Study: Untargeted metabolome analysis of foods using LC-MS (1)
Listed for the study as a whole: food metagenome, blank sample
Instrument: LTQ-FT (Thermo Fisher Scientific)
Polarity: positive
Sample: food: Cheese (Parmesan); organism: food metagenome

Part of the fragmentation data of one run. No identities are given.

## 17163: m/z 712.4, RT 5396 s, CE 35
188.9 28
215.2 7
329.1 8
338.5 12
353.1 20
369.2 10
371.1 100
480.4 12
504.3 11
515.6 14
585.4 14
587.1 7
595.4 15
641.5 14
644.7 18
655.5 17
693.9 52
694.9 20

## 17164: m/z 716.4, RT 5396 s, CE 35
373.2 4
393.4 2
394.8 2
549.3 2
555.4 80
556.5 9
595.3 10
596.3 5
611.2 2
612.1 3
646.2 2
681.2 5
699.3 100
700.3 57

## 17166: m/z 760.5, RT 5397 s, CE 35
353.0 2
373.2 5
398.9 2
417.0 4
549.1 3
595.2 4
637.4 2
639.3 15
699.4 4
743.2 100

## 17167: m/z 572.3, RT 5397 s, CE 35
295.4 4
313.3 14
351.4 3
387.4 23
400.3 2
422.4 2
467.4 15
526.2 3
554.2 100

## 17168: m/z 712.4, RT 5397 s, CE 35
279.2 10
353.5 37
371.1 100
375.5 13
435.6 29
438.1 10
532.8 20
601.6 11
624.6 17
625.7 28
648.8 49
655.6 25
668.7 13
671.4 10
676.6 36
680.5 10
694.0 11
694.6 44

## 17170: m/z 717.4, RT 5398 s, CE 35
294.9 5
358.7 4
373.2 4
376.4 3
397.4 3
418.3 2
463.3 3
555.5 83
556.6 15
565.2 3
595.4 12
596.5 2
612.1 2
699.3 100
700.4 51

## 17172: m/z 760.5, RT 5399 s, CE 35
309.1 5
311.2 3
357.2 2
373.3 5
639.3 17
699.4 2
743.3 100

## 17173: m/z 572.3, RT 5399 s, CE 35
182.1 5
187.2 4
287.5 8
295.2 4
313.2 5
339.5 6
345.1 2
359.2 2
387.4 35
398.4 2
418.7 4
467.2 20
479.6 5
501.5 6
526.5 3
554.3 100

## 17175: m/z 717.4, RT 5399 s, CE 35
207.0 5
225.2 5
373.2 5
491.2 6
492.8 3
505.2 3
531.0 3
551.0 4
555.5 99
556.6 13
592.8 4
595.3 16
596.4 9
611.6 5
657.7 3
672.6 6
699.3 100
700.3 40

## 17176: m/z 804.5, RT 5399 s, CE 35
225.1 3
309.1 5
311.4 5
373.3 7
374.2 7
417.1 5
418.0 10
461.4 4
551.5 4
593.5 10
682.0 5
683.2 19
684.3 13
699.3 7
743.7 4
759.0 4
787.3 100
788.4 83

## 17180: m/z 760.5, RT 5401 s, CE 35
374.2 3
417.7 2
461.0 2
596.2 3
613.5 2
639.3 6
640.4 24
656.2 2
670.6 5
700.0 2
700.6 6
725.7 3
743.1 22
744.3 100

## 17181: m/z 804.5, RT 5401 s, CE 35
249.3 3
267.3 4
277.5 3
353.1 3
371.2 4
396.8 4
445.4 3
459.4 4
473.4 3
523.3 3
533.3 4
683.3 3
699.6 3
700.4 5
742.4 5
768.0 3
785.6 8
787.3 100

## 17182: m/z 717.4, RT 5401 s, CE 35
223.0 6
323.1 3
353.4 4
357.1 4
398.4 3
407.5 3
417.2 7
549.5 7
555.4 100
556.4 7
593.1 5
612.5 4
621.2 3
674.3 4
681.3 7
682.2 4
699.3 95
700.3 71

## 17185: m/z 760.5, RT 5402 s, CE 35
357.2 2
374.3 3
417.1 3
419.3 3
505.0 2
506.1 3
596.1 4
638.2 2
639.1 3
640.2 10
656.4 7
668.7 4
700.1 2
726.4 3
743.3 26
744.4 100

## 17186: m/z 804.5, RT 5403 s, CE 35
225.4 3
295.6 2
311.0 3
352.7 2
373.3 8
397.4 2
417.2 3
575.1 2
593.4 3
595.2 4
611.6 3
612.7 4
642.5 3
681.2 4
683.1 14
699.1 5
787.3 100

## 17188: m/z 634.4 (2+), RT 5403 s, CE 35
229.6 37
265.0 23
291.2 15
295.8 16
301.6 20
317.5 26
339.6 21
361.7 27
374.8 26
382.7 20
396.3 25
562.8 100
616.9 26
784.4 18
817.7 19
828.5 21
855.7 16
942.9 17

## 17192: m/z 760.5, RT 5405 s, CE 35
270.2 3
327.2 6
373.5 7
374.4 3
416.4 4
431.5 5
462.1 4
508.1 12
589.3 3
638.2 5
639.4 8
640.4 31
655.8 3
656.5 4
717.2 3
725.4 7
743.3 21
744.3 100

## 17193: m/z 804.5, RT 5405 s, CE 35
265.1 2
292.2 3
354.2 2
373.2 7
419.5 5
473.6 3
505.1 2
543.5 2
634.5 4
661.1 2
683.4 10
699.5 5
716.5 3
787.3 100

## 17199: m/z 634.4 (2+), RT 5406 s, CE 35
221.1 12
243.1 26
247.3 8
352.6 22
415.4 7
440.9 17
490.4 8
508.3 7
555.0 13
559.8 12
562.8 100
616.8 14
652.6 7
684.4 8
931.9 11
942.9 23
991.7 13
1058.6 9

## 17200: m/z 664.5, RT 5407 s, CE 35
205.4 8
227.0 5
258.9 7
260.0 23
277.2 11
352.8 4
381.9 15
406.8 10
501.6 16
535.2 19
541.2 14
552.0 53
608.6 25
626.6 4
630.2 11
646.1 6
647.1 100
647.7 98

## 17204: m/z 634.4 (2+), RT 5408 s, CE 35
229.6 63
265.2 32
352.5 51
385.9 34
396.6 89
419.2 37
422.2 31
440.6 35
471.6 36
538.0 33
540.9 39
562.8 100
582.1 51
784.7 43
872.8 44
898.8 67
986.8 57
1124.5 34

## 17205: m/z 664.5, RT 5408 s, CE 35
233.0 10
243.4 22
244.8 12
277.4 9
303.1 11
353.1 4
355.3 4
484.1 2
508.6 5
586.5 2
615.4 4
647.4 100

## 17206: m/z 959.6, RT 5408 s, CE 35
352.4 8
415.7 21
480.4 100
604.6 12
870.9 19
897.1 16
898.3 81
939.8 36
941.3 17

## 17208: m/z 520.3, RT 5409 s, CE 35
184.1 17
246.9 3
351.3 2
502.4 100

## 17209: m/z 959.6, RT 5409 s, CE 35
273.6 12
299.2 9
300.3 11
339.4 12
480.4 100
607.4 6
849.4 22
889.8 10
915.3 51
928.0 8
941.7 23

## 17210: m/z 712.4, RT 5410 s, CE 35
297.3 12
342.9 10
353.3 13
372.1 11
464.3 11
467.4 11
512.1 17
567.6 12
577.3 58
583.4 15
610.8 16
617.5 37
651.6 13
655.4 47
677.2 40
678.2 53
694.7 100
695.7 79

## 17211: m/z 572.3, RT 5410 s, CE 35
189.2 3
213.2 2
267.1 3
295.4 6
313.3 6
387.3 18
388.4 20
400.3 5
405.7 4
467.2 17
468.3 9
485.3 2
537.8 4
554.2 100
555.4 52

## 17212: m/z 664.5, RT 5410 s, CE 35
252.2 3
277.2 6
297.1 4
299.2 2
309.1 8
321.1 10
353.1 4
464.4 2
471.1 3
517.4 3
535.0 11
603.5 3
637.9 3
647.2 100

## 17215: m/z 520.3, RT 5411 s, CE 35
146.8 3
184.1 14
309.4 2
501.8 7
502.5 100

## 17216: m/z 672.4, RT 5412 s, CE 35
221.1 3
373.4 2
447.4 4
549.2 3
551.3 33
611.3 6
655.2 100
655.9 2

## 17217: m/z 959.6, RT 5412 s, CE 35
320.4 12
439.8 28
462.3 23
480.3 100
518.3 17
679.9 7
776.4 28
794.2 8
897.7 17

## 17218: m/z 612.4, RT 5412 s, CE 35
352.4 21
355.1 13
374.7 62
379.0 15
384.2 15
385.2 13
396.8 13
418.5 75
506.0 31
538.4 11
540.8 100
541.4 14
559.5 16
560.5 16
563.2 17
582.5 30
594.4 50
595.4 23

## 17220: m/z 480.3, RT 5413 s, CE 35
339.4 52
419.2 7
462.3 100

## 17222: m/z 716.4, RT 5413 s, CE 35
383.7 2
417.7 3
421.5 4
533.9 2
555.5 60
556.7 11
595.4 19
596.3 9
611.2 2
612.1 2
655.2 6
699.3 100
700.4 48

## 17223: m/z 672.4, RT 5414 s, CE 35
237.1 2
311.1 2
373.1 9
417.0 3
551.4 8
611.3 4
653.3 5
655.3 100

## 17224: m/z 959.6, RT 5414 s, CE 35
382.5 47
383.6 35
480.2 100
529.4 13
578.9 9
687.3 8
698.2 15
852.6 33
861.7 30
925.9 9
941.3 86
942.2 8
959.6 15

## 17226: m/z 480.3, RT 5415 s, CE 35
339.3 54
419.2 7
462.2 100

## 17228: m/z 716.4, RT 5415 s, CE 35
373.1 3
374.3 3
417.1 4
445.5 2
506.1 2
552.6 2
555.5 58
556.5 4
595.4 10
596.5 4
612.4 2
655.5 6
699.3 100
700.3 53

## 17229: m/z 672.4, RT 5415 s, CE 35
353.2 2
495.1 2
551.2 9
653.9 4
655.3 100

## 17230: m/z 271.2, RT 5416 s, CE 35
208.1 2
218.0 5
251.3 4
253.2 100
254.1 3
271.2 3

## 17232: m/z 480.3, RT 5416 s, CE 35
339.3 51
419.4 6
462.2 100

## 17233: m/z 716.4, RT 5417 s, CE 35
352.9 2
373.1 3
417.1 3
506.9 2
551.1 3
555.5 21
593.4 2
595.2 14
655.3 3
680.9 3
699.3 100

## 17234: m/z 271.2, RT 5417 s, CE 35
235.2 3
253.0 100
271.0 4

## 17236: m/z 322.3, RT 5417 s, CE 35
110.8 30
117.1 48
129.1 40
136.2 43
238.0 64
259.1 97
277.3 19
291.4 100
304.1 76

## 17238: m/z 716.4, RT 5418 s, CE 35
295.2 3
373.2 7
383.3 2
396.9 4
417.3 2
489.3 3
539.6 2
555.5 9
594.7 2
595.3 16
611.3 6
622.1 2
639.1 2
655.3 5
699.3 100
699.9 2

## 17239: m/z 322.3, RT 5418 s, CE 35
114.9 18
128.8 21
164.0 26
217.3 9
280.2 49
291.5 11
304.3 100

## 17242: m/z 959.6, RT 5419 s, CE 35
479.8 73
552.6 30
700.4 42
739.2 26
899.0 33
919.0 100
922.9 23
942.2 91

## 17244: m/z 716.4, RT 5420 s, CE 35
373.2 5
417.1 3
551.5 2
555.4 5
593.4 4
595.2 16
611.3 4
699.3 100

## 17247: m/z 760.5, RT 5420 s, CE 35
225.2 2
351.1 3
373.1 2
398.9 2
399.6 2
460.9 5
555.1 3
593.2 3
605.5 2
610.9 3
633.5 3
639.0 16
639.7 3
681.5 4
714.6 4
725.2 4
742.2 4
743.3 100

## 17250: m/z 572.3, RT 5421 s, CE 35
173.2 2
201.1 5
213.5 4
232.2 3
294.9 4
313.4 11
335.4 3
371.3 3
387.4 28
400.5 5
467.4 24
522.5 2
533.9 5
539.9 2
554.2 100
555.2 4

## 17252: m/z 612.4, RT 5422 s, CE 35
221.1 12
229.6 11
243.1 9
291.3 15
317.4 28
330.7 10
352.6 15
353.3 9
374.5 10
396.7 9
399.3 9
507.3 9
518.9 10
540.8 100
559.7 21
582.3 13
593.7 10
595.0 40

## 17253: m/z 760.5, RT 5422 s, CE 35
225.2 2
268.2 3
285.8 2
309.2 2
355.3 3
357.0 3
397.1 3
419.4 7
491.2 2
586.3 3
593.0 6
639.2 14
655.1 5
673.7 3
699.1 3
741.6 2
742.6 26
743.4 100

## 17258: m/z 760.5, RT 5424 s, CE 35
269.0 2
309.2 3
373.3 6
375.0 2
401.4 3
416.8 3
461.2 2
639.3 24
655.1 3
699.6 3
715.3 2
743.3 100

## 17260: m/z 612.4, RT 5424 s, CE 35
221.1 20
273.6 26
300.2 18
317.3 26
330.6 29
334.0 23
339.1 14
352.8 34
361.7 16
374.6 34
506.9 14
540.7 100
541.5 15
559.8 30
581.8 29
593.6 22
594.7 54
595.5 38

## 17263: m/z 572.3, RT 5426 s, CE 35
295.3 6
312.7 3
313.4 12
387.5 38
400.4 2
403.2 3
466.9 3
467.5 14
485.2 5
499.7 3
536.3 2
553.3 12
554.3 100

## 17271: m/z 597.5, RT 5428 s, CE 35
270.5 42
281.3 41
300.1 32
337.2 94
352.3 41
360.6 41
406.5 33
421.0 48
423.5 31
459.6 35
472.8 100
479.6 39
486.2 49
495.3 29
551.1 76
551.7 65
579.4 97
582.4 79

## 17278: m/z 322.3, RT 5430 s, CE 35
129.1 8
138.9 11
169.2 7
197.1 8
241.1 5
253.2 10
256.6 6
263.1 3
264.4 17
268.2 33
277.3 12
281.9 4
292.2 15
296.2 5
305.4 100

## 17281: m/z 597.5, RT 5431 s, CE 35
336.8 27
337.4 80
345.3 27
421.5 39
425.4 53
440.9 39
448.1 50
467.2 30
483.5 27
493.3 32
525.7 60
526.3 65
533.6 27
541.1 31
553.2 32
561.1 100
578.5 62
579.3 81

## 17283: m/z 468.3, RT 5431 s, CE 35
327.4 60
356.3 7
421.6 3
450.3 100
459.5 4

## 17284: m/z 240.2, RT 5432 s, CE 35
194.3 61
209.0 37
212.2 100
222.0 46
